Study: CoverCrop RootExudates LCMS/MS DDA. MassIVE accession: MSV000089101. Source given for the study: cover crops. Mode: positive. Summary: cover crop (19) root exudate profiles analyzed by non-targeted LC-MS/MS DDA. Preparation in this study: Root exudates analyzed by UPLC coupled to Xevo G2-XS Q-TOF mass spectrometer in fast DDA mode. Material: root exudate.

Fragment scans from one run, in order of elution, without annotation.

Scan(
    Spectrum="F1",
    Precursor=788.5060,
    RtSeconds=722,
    masses=[788.5085, 772.5993, 747.3911, 690.9952, 672.5266, 531.4067, 423.3891, 164.9197, 120.9689, 115.1109],
    heights=[100, 12, 10, 17, 11, 14, 27, 9, 9, 22]
)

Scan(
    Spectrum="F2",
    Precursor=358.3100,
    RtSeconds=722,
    masses=[358.3115, 315.2341, 299.1854, 243.1111, 215.1897, 191.1684, 189.0766, 159.1086, 147.1348, 116.0388],
    heights=[100, 55, 19, 20, 20, 34, 30, 21, 35, 22]
)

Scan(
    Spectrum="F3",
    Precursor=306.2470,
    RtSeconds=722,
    masses=[291.1083, 278.1483, 278.0960, 277.1013, 277.0922, 276.1563, 265.1925, 263.1603, 248.1503, 222.1292],
    heights=[96, 30, 37, 47, 100, 50, 45, 40, 30, 49]
)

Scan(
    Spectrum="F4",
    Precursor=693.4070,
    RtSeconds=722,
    masses=[693.4141, 639.4099, 633.3488, 573.3498, 489.7643, 369.8277, 351.3412, 327.2982, 310.2819, 309.2710],
    heights=[100, 28, 29, 25, 26, 46, 28, 27, 77, 24]
)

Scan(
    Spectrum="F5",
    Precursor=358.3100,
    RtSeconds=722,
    masses=[358.3139, 342.2509, 330.2667, 318.1868, 205.1079, 201.0864, 190.0884, 147.1237, 120.0849, 71.0926],
    heights=[100, 24, 15, 14, 17, 15, 15, 23, 20, 16]
)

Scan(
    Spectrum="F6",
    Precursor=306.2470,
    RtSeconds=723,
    masses=[277.1068, 277.0844, 265.2558, 264.0922, 235.1402, 210.1293, 194.1117, 170.1018, 157.1033, 135.1233],
    heights=[44, 66, 52, 46, 51, 100, 57, 49, 43, 77]
)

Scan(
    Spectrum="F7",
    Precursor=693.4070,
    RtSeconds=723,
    masses=[605.3875, 588.6926, 573.3542, 425.2168, 398.1429, 397.3447, 343.1654, 293.2130, 277.1084, 133.0875],
    heights=[49, 44, 47, 51, 46, 100, 59, 42, 41, 46]
)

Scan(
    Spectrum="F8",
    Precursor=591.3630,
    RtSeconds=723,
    masses=[591.3639, 573.3642, 571.3531, 550.3832, 448.2327, 446.3481, 391.1931, 319.2282, 166.1318, 103.0839],
    heights=[100, 31, 22, 30, 29, 27, 25, 50, 28, 28]
)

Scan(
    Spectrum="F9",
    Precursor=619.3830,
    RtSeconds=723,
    masses=[583.8977, 583.8797, 583.3906, 493.1443, 403.2472, 393.2609, 385.2319, 352.1680, 321.2215, 303.1692],
    heights=[55, 58, 73, 51, 93, 58, 100, 46, 69, 93]
)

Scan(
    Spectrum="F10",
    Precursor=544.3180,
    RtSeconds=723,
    masses=[517.2183, 504.1841, 430.3581, 367.2010, 365.1717, 317.1853, 243.1144, 182.0676, 133.0867, 121.1040],
    heights=[59, 28, 51, 29, 66, 65, 38, 100, 24, 25]
)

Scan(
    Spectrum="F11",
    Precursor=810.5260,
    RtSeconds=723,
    masses=[639.2800, 601.8518, 562.6914, 552.5255, 513.6254, 485.1124, 418.2805, 389.3285, 135.0847, 111.1182],
    heights=[64, 23, 25, 25, 100, 35, 27, 23, 32, 30]
)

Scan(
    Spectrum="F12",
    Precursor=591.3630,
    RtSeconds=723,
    masses=[572.0309, 554.3877, 508.0764, 247.1787, 235.1308, 233.1811, 134.1348, 99.0819, 87.0463, 59.0491],
    heights=[100, 28, 87, 33, 36, 39, 27, 39, 29, 47]
)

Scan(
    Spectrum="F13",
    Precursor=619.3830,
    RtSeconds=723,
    masses=[602.3647, 584.3963, 583.8859, 583.3978, 582.3110, 573.3458, 474.3481, 237.1557, 149.1108, 68.9997],
    heights=[20, 30, 54, 100, 24, 22, 28, 30, 55, 17]
)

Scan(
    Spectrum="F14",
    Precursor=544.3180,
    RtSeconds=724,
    masses=[463.1834, 456.3282, 445.2435, 385.2371, 377.1366, 368.1961, 361.0763, 298.2103, 197.0640, 124.0814],
    heights=[89, 65, 49, 47, 100, 44, 61, 58, 67, 58]
)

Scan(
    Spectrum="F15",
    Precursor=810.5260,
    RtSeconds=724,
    masses=[810.5375, 765.5126, 698.5468, 658.8414, 637.1221, 539.2599, 433.2241, 343.1602, 299.1327, 223.0960],
    heights=[100, 3, 2, 2, 3, 3, 3, 5, 4, 3]
)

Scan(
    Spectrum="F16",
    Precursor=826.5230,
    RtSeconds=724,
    masses=[826.5256, 824.4620, 597.0422, 552.4213, 543.0283, 523.8705, 445.3046, 402.2178, 255.3147, 179.1147],
    heights=[100, 4, 1, 1, 2, 1, 1, 1, 2, 1]
)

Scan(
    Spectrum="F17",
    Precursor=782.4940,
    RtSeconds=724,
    masses=[782.5002, 632.3746, 622.7379, 467.2872, 459.7567, 457.3014, 434.8723, 387.2131, 256.2697, 184.0755],
    heights=[100, 1, 1, 1, 1, 1, 1, 1, 1, 2]
)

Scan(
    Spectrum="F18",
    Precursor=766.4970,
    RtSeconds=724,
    masses=[621.3608, 568.4892, 356.2832, 299.1186, 271.1887, 256.9609, 233.9060, 209.0593, 115.1133, 104.1110],
    heights=[82, 67, 56, 100, 60, 53, 53, 60, 53, 62]
)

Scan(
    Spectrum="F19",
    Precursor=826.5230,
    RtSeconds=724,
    masses=[826.5253, 759.4807, 693.3257, 559.3273, 537.3381, 369.1942, 366.8869, 279.0397, 185.0819, 124.0820],
    heights=[100, 1, 1, 1, 1, 1, 1, 1, 2, 2]
)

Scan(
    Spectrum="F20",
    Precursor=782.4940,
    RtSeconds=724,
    masses=[782.5010, 776.3879, 715.4205, 570.3109, 560.9628, 522.1739, 480.9139, 419.0917, 373.1622, 300.2396],
    heights=[100, 1, 1, 1, 1, 1, 1, 1, 1, 1]
)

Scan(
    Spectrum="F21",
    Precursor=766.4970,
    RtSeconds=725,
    masses=[754.4376, 624.3665, 598.3382, 563.6115, 548.0410, 524.4218, 518.1264, 453.0211, 331.7323, 313.3118],
    heights=[53, 53, 64, 44, 39, 39, 44, 53, 100, 49]
)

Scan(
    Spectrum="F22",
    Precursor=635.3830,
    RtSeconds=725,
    masses=[606.8866, 597.2708, 553.3190, 481.4277, 478.7904, 471.7796, 367.1857, 138.9645, 117.0586, 59.0552],
    heights=[44, 59, 43, 47, 46, 41, 100, 41, 50, 54]
)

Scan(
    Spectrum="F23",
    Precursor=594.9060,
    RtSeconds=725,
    masses=[559.4830, 556.3047, 555.8641, 475.3141, 371.2430, 354.1974, 215.1553, 154.8794, 129.0936, 71.0812],
    heights=[98, 83, 80, 75, 100, 73, 83, 75, 78, 83]
)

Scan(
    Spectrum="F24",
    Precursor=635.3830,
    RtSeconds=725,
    masses=[591.3107, 577.4064, 565.6046, 525.3992, 445.1387, 438.3186, 317.1479, 277.1399, 233.1369, 139.9227],
    heights=[26, 26, 100, 26, 38, 33, 25, 26, 39, 41]
)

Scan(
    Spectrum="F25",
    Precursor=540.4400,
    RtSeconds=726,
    masses=[523.4612, 522.4672, 522.4471, 334.1007, 287.0827, 156.0995, 145.1068, 138.0943, 126.0886, 111.0839],
    heights=[24, 22, 20, 11, 12, 38, 14, 100, 12, 13]
)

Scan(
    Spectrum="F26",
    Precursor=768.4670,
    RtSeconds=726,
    masses=[768.4717, 739.4809, 738.9659, 738.4522, 616.3112, 519.2151, 510.0770, 405.7573, 395.1999, 281.2042],
    heights=[100, 3, 2, 3, 2, 2, 3, 1, 3, 2]
)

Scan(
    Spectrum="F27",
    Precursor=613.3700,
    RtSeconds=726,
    masses=[584.3881, 584.1718, 583.3900, 577.0674, 487.1626, 447.3235, 414.3168, 221.1480, 112.1207, 85.1019],
    heights=[53, 42, 86, 34, 30, 39, 30, 100, 34, 46]
)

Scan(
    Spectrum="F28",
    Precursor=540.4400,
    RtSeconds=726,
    masses=[523.4488, 522.4724, 522.4482, 494.2927, 174.1136, 156.1035, 139.1073, 138.0912, 133.0863, 121.0678],
    heights=[57, 28, 67, 30, 57, 100, 40, 63, 22, 26]
)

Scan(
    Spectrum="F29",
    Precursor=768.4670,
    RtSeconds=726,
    masses=[768.4704, 740.0159, 739.5076, 739.4678, 738.9785, 722.3971, 627.2863, 595.7186, 499.9717, 496.2606],
    heights=[100, 3, 5, 5, 3, 5, 2, 2, 2, 2]
)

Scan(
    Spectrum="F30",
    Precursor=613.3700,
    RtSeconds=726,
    masses=[584.3978, 583.8928, 583.3954, 572.2972, 524.3389, 481.1973, 474.9508, 372.1827, 179.0928, 89.0628],
    heights=[36, 44, 100, 31, 21, 36, 21, 20, 19, 24]
)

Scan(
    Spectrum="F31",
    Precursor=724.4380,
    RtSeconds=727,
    masses=[724.4429, 695.4585, 694.9570, 689.4507, 610.3489, 392.2093, 232.0621, 177.1191, 133.0844, 117.0904],
    heights=[100, 3, 3, 1, 1, 1, 1, 1, 3, 2]
)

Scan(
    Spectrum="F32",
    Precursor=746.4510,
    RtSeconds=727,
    masses=[746.4609, 724.4484, 717.9594, 717.4612, 716.9618, 716.4698, 690.2880, 281.8360, 247.1574, 133.0876],
    heights=[100, 2, 2, 3, 5, 2, 2, 2, 2, 1]
)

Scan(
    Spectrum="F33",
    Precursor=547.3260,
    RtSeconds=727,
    masses=[528.6637, 518.8571, 489.3255, 471.3663, 403.8098, 370.0106, 236.1232, 230.0880, 186.1218, 161.0266],
    heights=[76, 100, 40, 40, 44, 76, 38, 59, 44, 44]
)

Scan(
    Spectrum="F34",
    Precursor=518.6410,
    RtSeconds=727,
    masses=[499.9902, 461.2849, 460.6971, 437.2720, 383.1700, 377.2324, 333.2047, 277.1476, 199.1872, 162.9538],
    heights=[83, 62, 62, 52, 60, 60, 100, 57, 50, 100]
)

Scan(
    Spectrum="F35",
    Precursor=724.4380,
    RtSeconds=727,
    masses=[724.4462, 702.4158, 695.9355, 695.4417, 694.9376, 608.3641, 576.6434, 335.8915, 257.0514, 155.1000],
    heights=[100, 1, 1, 1, 2, 1, 2, 1, 1, 1]
)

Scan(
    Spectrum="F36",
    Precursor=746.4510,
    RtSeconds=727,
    masses=[746.4599, 717.4725, 717.4441, 716.9610, 679.1235, 375.2644, 373.3822, 133.0845, 89.0694, 73.0693],
    heights=[100, 3, 1, 5, 1, 1, 2, 1, 3, 1]
)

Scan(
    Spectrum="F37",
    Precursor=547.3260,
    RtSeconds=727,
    masses=[519.0021, 518.3474, 473.2513, 465.1442, 451.2059, 427.2274, 425.1394, 275.0966, 228.9199, 97.0622],
    heights=[65, 100, 44, 81, 46, 43, 49, 44, 54, 40]
)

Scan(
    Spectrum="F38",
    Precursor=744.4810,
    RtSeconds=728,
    masses=[744.4889, 716.9584, 716.4637, 673.9567, 627.3820, 622.3987, 617.4006, 587.2588, 429.2049, 197.1886],
    heights=[100, 3, 8, 1, 3, 3, 2, 2, 1, 2]
)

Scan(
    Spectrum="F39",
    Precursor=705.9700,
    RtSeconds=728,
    masses=[673.4302, 672.9352, 672.4391, 611.9697, 593.9982, 544.1678, 505.3471, 485.9712, 364.2125, 139.0758],
    heights=[15, 100, 97, 12, 22, 14, 11, 13, 17, 13]
)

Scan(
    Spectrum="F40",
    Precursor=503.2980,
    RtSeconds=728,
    masses=[463.1836, 421.1449, 395.2413, 293.2155, 281.0304, 247.0514, 242.1980, 151.0910, 117.0271, 116.0803],
    heights=[70, 37, 37, 30, 28, 100, 62, 29, 28, 29]
)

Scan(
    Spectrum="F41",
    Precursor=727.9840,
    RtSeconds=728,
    masses=[695.4630, 695.4348, 694.9637, 694.9330, 694.4440, 666.4340, 549.2259, 514.3024, 144.0866, 123.8549],
    heights=[43, 10, 32, 45, 100, 9, 9, 15, 13, 19]
)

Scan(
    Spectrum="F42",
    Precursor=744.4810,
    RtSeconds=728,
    masses=[744.4921, 716.9860, 716.9573, 716.4939, 716.4653, 716.4379, 716.3467, 695.3063, 672.9277, 218.1052],
    heights=[100, 3, 9, 2, 9, 2, 3, 2, 2, 2]
)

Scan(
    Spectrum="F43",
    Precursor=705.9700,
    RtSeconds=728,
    masses=[673.4474, 672.9481, 672.9274, 672.4270, 666.5190, 448.2122, 371.1159, 322.7430, 210.1212, 188.1019],
    heights=[57, 53, 81, 100, 55, 24, 25, 28, 26, 28]
)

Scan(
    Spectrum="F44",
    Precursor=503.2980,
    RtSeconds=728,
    masses=[463.3463, 403.4078, 380.1447, 346.1534, 302.2253, 245.2283, 229.1275, 175.0465, 133.0848, 107.0882],
    heights=[76, 69, 55, 49, 55, 80, 55, 100, 57, 82]
)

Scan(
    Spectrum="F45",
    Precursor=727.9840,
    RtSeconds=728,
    masses=[721.9668, 710.9061, 696.8118, 695.4586, 695.4438, 694.9546, 694.4424, 582.3741, 311.1957, 149.1290],
    heights=[8, 8, 10, 22, 9, 79, 100, 8, 9, 7]
)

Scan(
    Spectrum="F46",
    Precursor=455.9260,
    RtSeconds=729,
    masses=[416.2818, 416.2580, 331.1564, 315.1572, 301.1830, 288.1407, 261.1342, 163.1184, 121.0371, 103.0478],
    heights=[70, 40, 91, 53, 40, 100, 41, 40, 63, 69]
)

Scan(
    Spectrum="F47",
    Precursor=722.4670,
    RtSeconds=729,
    masses=[722.4777, 694.9474, 694.4531, 680.4271, 677.4435, 666.3908, 606.9151, 571.3591, 562.3716, 289.2565],
    heights=[100, 8, 16, 2, 1, 1, 1, 2, 4, 1]
)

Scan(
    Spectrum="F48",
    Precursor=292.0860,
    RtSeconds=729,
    masses=[278.1007, 278.0903, 277.1829, 277.1070, 277.0931, 263.1674, 256.0686, 235.1365, 201.0515, 91.0522],
    heights=[61, 50, 79, 100, 74, 64, 55, 70, 61, 94]
)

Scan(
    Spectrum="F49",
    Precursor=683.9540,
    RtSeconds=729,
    masses=[650.9181, 650.5673, 650.4280, 650.4070, 627.3864, 587.4773, 527.4458, 376.2069, 317.2246, 210.1166],
    heights=[100, 11, 59, 28, 16, 17, 15, 10, 13, 11]
)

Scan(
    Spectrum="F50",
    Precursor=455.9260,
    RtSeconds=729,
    masses=[438.2305, 415.2589, 399.1931, 374.1767, 313.2030, 288.1496, 245.0749, 220.1141, 166.0907, 97.1022],
    heights=[47, 80, 79, 47, 53, 47, 56, 67, 54, 100]
)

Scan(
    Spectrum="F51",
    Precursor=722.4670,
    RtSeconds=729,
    masses=[694.9466, 694.4514, 694.4285, 680.4273, 672.9319, 636.4162, 185.0845, 159.1493, 89.0585, 85.1104],
    heights=[100, 99, 22, 28, 53, 28, 25, 23, 26, 19]
)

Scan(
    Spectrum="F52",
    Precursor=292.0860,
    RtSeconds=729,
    masses=[277.0983, 277.0871, 235.1324, 235.1205, 221.1239, 217.1093, 201.0567, 177.1673, 105.0756, 93.0602],
    heights=[58, 81, 74, 40, 40, 62, 48, 44, 100, 34]
)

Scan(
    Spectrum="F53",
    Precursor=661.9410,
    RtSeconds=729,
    masses=[644.3846, 629.4104, 628.9105, 628.8832, 628.4080, 574.5038, 345.9679, 188.1051, 171.0070, 133.0913],
    heights=[18, 26, 68, 23, 100, 19, 11, 15, 9, 13]
)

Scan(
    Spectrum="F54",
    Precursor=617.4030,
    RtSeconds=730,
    masses=[613.0680, 583.8853, 557.4568, 503.3311, 475.4488, 377.2137, 188.1039, 156.1002, 144.0747, 133.0866],
    heights=[90, 79, 100, 90, 39, 41, 99, 44, 58, 61]
)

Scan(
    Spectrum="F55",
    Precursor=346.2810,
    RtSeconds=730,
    masses=[265.1196, 263.1996, 217.1116, 189.0757, 185.0539, 176.1432, 176.0623, 175.0625, 91.0593, 91.0549],
    heights=[23, 14, 24, 31, 20, 19, 14, 17, 100, 86]
)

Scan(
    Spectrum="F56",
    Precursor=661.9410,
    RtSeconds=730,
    masses=[629.4202, 628.9050, 628.4197, 628.4023, 619.8931, 541.3942, 533.3385, 463.2548, 305.1612, 144.0764],
    heights=[34, 31, 45, 100, 10, 12, 8, 12, 9, 21]
)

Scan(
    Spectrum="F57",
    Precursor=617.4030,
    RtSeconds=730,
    masses=[617.3998, 584.3912, 584.3663, 583.3979, 343.8281, 166.0873, 144.0871, 133.0845, 119.0931, 67.0179],
    heights=[67, 36, 34, 50, 40, 30, 98, 100, 28, 27]
)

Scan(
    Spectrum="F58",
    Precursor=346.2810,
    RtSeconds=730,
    masses=[330.2451, 269.0444, 254.2402, 246.2364, 166.1350, 162.1237, 156.1410, 91.0603, 91.0547, 62.9839],
    heights=[67, 31, 22, 39, 34, 28, 23, 56, 100, 29]
)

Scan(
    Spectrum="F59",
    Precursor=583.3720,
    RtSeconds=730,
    masses=[583.3914, 582.8907],
    heights=[100, 1]
)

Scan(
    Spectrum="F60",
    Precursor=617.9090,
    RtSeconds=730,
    masses=[584.8907, 584.3770, 583.3907, 558.4747, 557.4789, 471.3374, 441.3201, 359.2169, 357.2967, 177.1145],
    heights=[100, 81, 53, 25, 24, 27, 25, 25, 35, 49]
)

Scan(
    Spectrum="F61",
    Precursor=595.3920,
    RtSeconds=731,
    masses=[562.3676, 516.3810, 287.1613, 235.1116, 223.8825, 171.1462, 133.0871, 133.0774, 89.0581, 89.0525],
    heights=[38, 67, 48, 32, 34, 30, 100, 32, 43, 31]
)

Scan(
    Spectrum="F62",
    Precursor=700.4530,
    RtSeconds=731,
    masses=[700.4629, 683.4312, 629.8063, 612.8909, 584.8970, 584.3774, 584.3597, 162.9490, 124.0792, 117.0983],
    heights=[100, 2, 2, 1, 1, 3, 1, 2, 2, 1]
)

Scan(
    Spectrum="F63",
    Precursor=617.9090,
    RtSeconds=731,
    masses=[585.3889, 584.8817, 584.4208, 584.3898, 584.3719, 584.3485, 558.3430, 377.2156, 250.1921, 184.0817],
    heights=[46, 61, 32, 72, 100, 30, 33, 27, 30, 23]
)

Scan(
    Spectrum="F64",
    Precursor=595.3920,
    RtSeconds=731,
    masses=[563.3727, 562.3624, 533.7199, 486.3816, 455.0202, 419.2401, 377.2144, 144.0821, 133.0843, 89.0579],
    heights=[33, 46, 34, 34, 34, 67, 100, 71, 43, 33]
)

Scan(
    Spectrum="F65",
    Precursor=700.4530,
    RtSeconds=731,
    masses=[672.9189, 658.8959, 650.9150, 629.4085, 584.3965, 439.0357, 369.0364, 327.2074, 175.1359, 82.0359],
    heights=[68, 49, 58, 46, 100, 35, 42, 38, 65, 51]
)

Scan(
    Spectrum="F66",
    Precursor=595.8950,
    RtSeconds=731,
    masses=[562.3790, 555.3045, 421.2424, 377.2136, 217.0493, 207.1473, 169.2007, 166.0958, 90.0644, 83.0885],
    heights=[100, 29, 42, 18, 21, 24, 23, 23, 27, 21]
)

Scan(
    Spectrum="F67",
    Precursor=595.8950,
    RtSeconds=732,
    masses=[562.8667, 562.3663, 562.3503, 517.3859, 479.2575, 387.8653, 347.1572, 278.7235, 189.1068, 133.0893],
    heights=[100, 51, 14, 14, 11, 13, 12, 30, 16, 11]
)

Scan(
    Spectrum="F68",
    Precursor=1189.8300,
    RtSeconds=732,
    masses=[1145.7721, 1144.7574, 1108.9595, 994.1219, 983.8856, 723.7294, 694.8292, 562.8560, 444.7587, 351.2143],
    heights=[35, 100, 38, 41, 33, 33, 54, 33, 29, 29]
)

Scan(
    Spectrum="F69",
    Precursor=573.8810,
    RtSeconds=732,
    masses=[540.8784, 540.8523, 540.3640, 507.3522, 472.1083, 177.1149, 166.0931, 144.0715, 133.0838, 89.0585],
    heights=[32, 32, 100, 22, 21, 19, 19, 19, 27, 31]
)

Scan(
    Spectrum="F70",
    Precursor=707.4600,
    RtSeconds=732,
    masses=[678.9536, 668.3857, 663.4663, 662.4221, 606.3970, 605.3164, 576.5076, 562.3816, 401.2539, 323.1526],
    heights=[84, 40, 40, 48, 43, 35, 51, 100, 43, 65]
)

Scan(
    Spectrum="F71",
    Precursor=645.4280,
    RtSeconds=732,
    masses=[628.3808, 573.0170, 562.8647, 493.3358, 436.3684, 322.1098, 214.0966, 179.1232, 115.0804, 87.0495],
    heights=[67, 100, 78, 56, 73, 47, 53, 94, 44, 44]
)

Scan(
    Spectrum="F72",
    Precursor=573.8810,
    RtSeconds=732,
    masses=[573.8796, 541.3598, 540.8612, 540.8478, 540.3581, 533.2048, 531.3531, 333.1750, 306.1698, 257.2599],
    heights=[34, 27, 39, 19, 100, 17, 31, 19, 20, 19]
)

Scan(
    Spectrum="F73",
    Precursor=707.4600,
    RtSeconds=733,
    masses=[683.8948, 678.9525, 678.4603, 651.8016, 562.3889, 562.3607, 521.1840, 270.3279, 243.1746, 161.1180],
    heights=[50, 52, 63, 58, 100, 38, 35, 24, 77, 30]
)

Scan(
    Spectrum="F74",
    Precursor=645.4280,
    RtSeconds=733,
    masses=[627.0784, 605.3236, 601.3644, 599.4999, 563.8734, 447.2905, 428.2230, 357.0391, 117.0920, 104.9977],
    heights=[100, 65, 90, 81, 77, 73, 65, 58, 69, 58]
)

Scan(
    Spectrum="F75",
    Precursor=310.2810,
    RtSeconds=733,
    masses=[295.1188, 252.1084, 209.1311, 184.1200, 183.1223, 128.1040, 114.0894, 72.0521, 72.0431, 69.0732],
    heights=[42, 31, 55, 34, 46, 40, 31, 100, 73, 48]
)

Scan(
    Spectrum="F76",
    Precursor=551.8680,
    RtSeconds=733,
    masses=[518.8392, 518.3438, 511.3662, 472.2196, 442.3403, 384.2166, 306.0467, 252.2083, 133.0895, 89.0590],
    heights=[39, 100, 14, 13, 15, 20, 11, 20, 44, 26]
)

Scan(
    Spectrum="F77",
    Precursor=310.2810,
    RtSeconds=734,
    masses=[294.1357, 266.1982, 185.1260, 175.1519, 156.1402, 142.1326, 142.1248, 114.0933, 100.0799, 72.0450],
    heights=[100, 36, 89, 47, 45, 55, 55, 80, 41, 93]
)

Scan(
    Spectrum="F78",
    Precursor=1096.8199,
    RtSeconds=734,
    masses=[1080.7581, 1079.7429, 1029.6970, 995.7703, 961.7550, 901.5543, 740.1117, 313.3081, 249.1687, 161.1189],
    heights=[73, 80, 80, 60, 63, 67, 60, 63, 67, 100]
)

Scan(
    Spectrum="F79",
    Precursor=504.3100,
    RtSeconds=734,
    masses=[504.3170, 465.3445, 463.3193, 431.2164, 422.2545, 335.1517, 309.2280, 268.0035, 155.1000, 133.0879],
    heights=[31, 41, 43, 28, 26, 44, 28, 51, 39, 100]
)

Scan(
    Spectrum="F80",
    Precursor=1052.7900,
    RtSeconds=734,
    masses=[1013.7252, 1007.2747, 937.1348, 708.0078, 505.8463, 269.2801, 221.1288, 177.1114, 175.0966, 133.0924],
    heights=[49, 44, 30, 100, 29, 31, 31, 27, 29, 43]
)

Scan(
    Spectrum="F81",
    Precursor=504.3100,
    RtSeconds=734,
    masses=[504.3134, 475.3216, 464.3163, 277.2772, 251.1484, 195.1257, 133.0854, 121.0742, 89.0565, 80.0518],
    heights=[66, 62, 76, 83, 52, 98, 100, 55, 72, 66]
)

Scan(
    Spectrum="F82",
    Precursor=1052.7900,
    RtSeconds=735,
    masses=[1052.7837, 1035.7476, 1011.9782, 969.7029, 938.6281, 909.4409, 805.3940, 567.0505, 501.3506, 90.0638],
    heights=[100, 10, 6, 13, 6, 7, 6, 6, 8, 8]
)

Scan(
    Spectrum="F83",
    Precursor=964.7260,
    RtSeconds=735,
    masses=[964.7168, 948.6940, 947.6996, 665.5334, 357.3367, 353.2190, 313.3051, 265.1639, 133.0882, 117.0928],
    heights=[100, 3, 23, 4, 6, 3, 4, 4, 4, 4]
)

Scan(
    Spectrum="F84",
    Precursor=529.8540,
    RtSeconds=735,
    masses=[497.3544, 497.3404, 496.8323, 425.3380, 373.7958, 331.2800, 313.9568, 261.0163, 259.2470, 233.1536],
    heights=[57, 59, 100, 75, 70, 98, 59, 57, 82, 59]
)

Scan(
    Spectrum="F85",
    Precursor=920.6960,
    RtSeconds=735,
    masses=[920.6938, 904.6879, 904.6587, 903.6799, 903.6428, 221.1515, 177.1100, 133.0880, 133.0799, 89.0600],
    heights=[100, 4, 8, 13, 4, 5, 3, 4, 3, 5]
)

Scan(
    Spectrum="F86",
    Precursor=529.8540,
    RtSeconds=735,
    masses=[503.3144, 502.3088, 497.8351, 496.8397, 496.3276, 496.3143, 494.3695, 489.3357, 354.2917, 176.1414],
    heights=[19, 24, 19, 22, 100, 37, 24, 50, 25, 21]
)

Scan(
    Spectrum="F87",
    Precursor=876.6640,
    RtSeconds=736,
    masses=[876.6636, 860.6495, 859.6349, 397.2517, 357.3272, 313.3060, 177.1176, 134.0957, 133.0847, 89.0607],
    heights=[100, 7, 23, 3, 3, 4, 6, 4, 14, 5]
)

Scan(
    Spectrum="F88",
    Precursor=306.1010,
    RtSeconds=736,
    masses=[291.1256, 291.1049, 290.1086, 279.1114, 277.0889, 264.1758, 264.0878, 244.2197, 221.1186, 220.1241],
    heights=[37, 100, 36, 26, 45, 19, 81, 19, 14, 26]
)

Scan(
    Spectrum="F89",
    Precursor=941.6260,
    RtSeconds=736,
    masses=[941.6209, 906.5453, 873.9520, 705.8415, 704.7180, 683.0390, 607.3898, 541.3263, 505.6100, 297.8214],
    heights=[100, 2, 2, 1, 1, 1, 1, 2, 1, 1]
)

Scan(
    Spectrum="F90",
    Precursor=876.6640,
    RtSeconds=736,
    masses=[876.6663, 860.6448, 859.6400, 529.3263, 357.3581, 357.3389, 313.3102, 221.1408, 133.0874, 131.0732],
    heights=[100, 10, 23, 3, 4, 5, 5, 3, 8, 4]
)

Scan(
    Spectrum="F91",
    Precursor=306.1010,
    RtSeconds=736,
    masses=[292.1183, 291.1105, 291.0971, 278.0944, 277.1009, 277.0879, 264.0922, 264.0813, 263.1658, 221.1197],
    heights=[24, 100, 32, 41, 93, 72, 71, 24, 34, 23]
)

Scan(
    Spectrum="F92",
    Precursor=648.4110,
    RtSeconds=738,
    masses=[648.4111, 612.4106, 610.8470, 602.3492, 550.4094, 490.9257, 397.8780, 350.2373, 336.2096, 309.0987],
    heights=[100, 8, 5, 4, 9, 6, 4, 7, 5, 7]
)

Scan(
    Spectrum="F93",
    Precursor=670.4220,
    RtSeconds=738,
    masses=[635.4225, 609.4576, 583.8923, 541.3973, 395.0806, 289.1689, 258.2552, 208.2090, 172.1114, 111.1145],
    heights=[100, 57, 91, 59, 59, 86, 55, 59, 55, 57]
)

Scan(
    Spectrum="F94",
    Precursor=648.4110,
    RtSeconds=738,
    masses=[648.4189, 621.4412, 614.0999, 613.4279, 612.4146, 604.4102, 556.2266, 548.8015, 546.3906, 259.0926],
    heights=[100, 2, 2, 3, 8, 2, 2, 2, 2, 2]
)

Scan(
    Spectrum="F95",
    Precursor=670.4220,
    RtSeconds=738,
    masses=[630.6302, 630.3748, 612.9119, 588.6531, 301.0664, 254.1748, 248.1400, 114.0938, 81.0712, 62.9811],
    heights=[76, 64, 79, 62, 100, 69, 62, 69, 60, 69]
)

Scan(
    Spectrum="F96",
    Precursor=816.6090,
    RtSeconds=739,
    masses=[799.1116, 771.5941, 749.5515, 670.3371, 634.9171, 609.5371, 415.1793, 355.0713, 235.1623, 133.0817],
    heights=[42, 100, 53, 39, 36, 71, 42, 60, 50, 58]
)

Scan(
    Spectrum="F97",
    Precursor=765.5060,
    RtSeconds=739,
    masses=[765.5151, 663.3699, 598.3373, 597.3284, 507.8249, 462.0700, 411.0424, 410.8156, 384.9547, 351.0940],
    heights=[100, 2, 3, 2, 1, 2, 3, 1, 2, 1]
)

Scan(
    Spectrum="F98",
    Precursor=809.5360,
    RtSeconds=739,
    masses=[809.5328, 750.6075, 750.5553, 749.5470, 714.4924, 681.6389, 679.5778, 616.7517, 523.3638, 294.1449],
    heights=[100, 2, 2, 3, 2, 2, 2, 2, 2, 2]
)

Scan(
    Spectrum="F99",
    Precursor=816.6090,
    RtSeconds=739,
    masses=[786.4484, 778.5071, 775.1302, 772.5652, 771.5841, 749.5372, 548.3595, 469.8409, 397.2452, 112.1082],
    heights=[43, 60, 43, 55, 57, 100, 46, 85, 45, 48]
)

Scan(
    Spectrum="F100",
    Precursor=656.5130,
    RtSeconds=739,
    masses=[640.5346, 639.5042, 441.2533, 415.2563, 177.1179, 177.1091, 155.1740, 133.0858, 90.0705, 89.0635],
    heights=[13, 47, 11, 16, 61, 35, 12, 100, 12, 22]
)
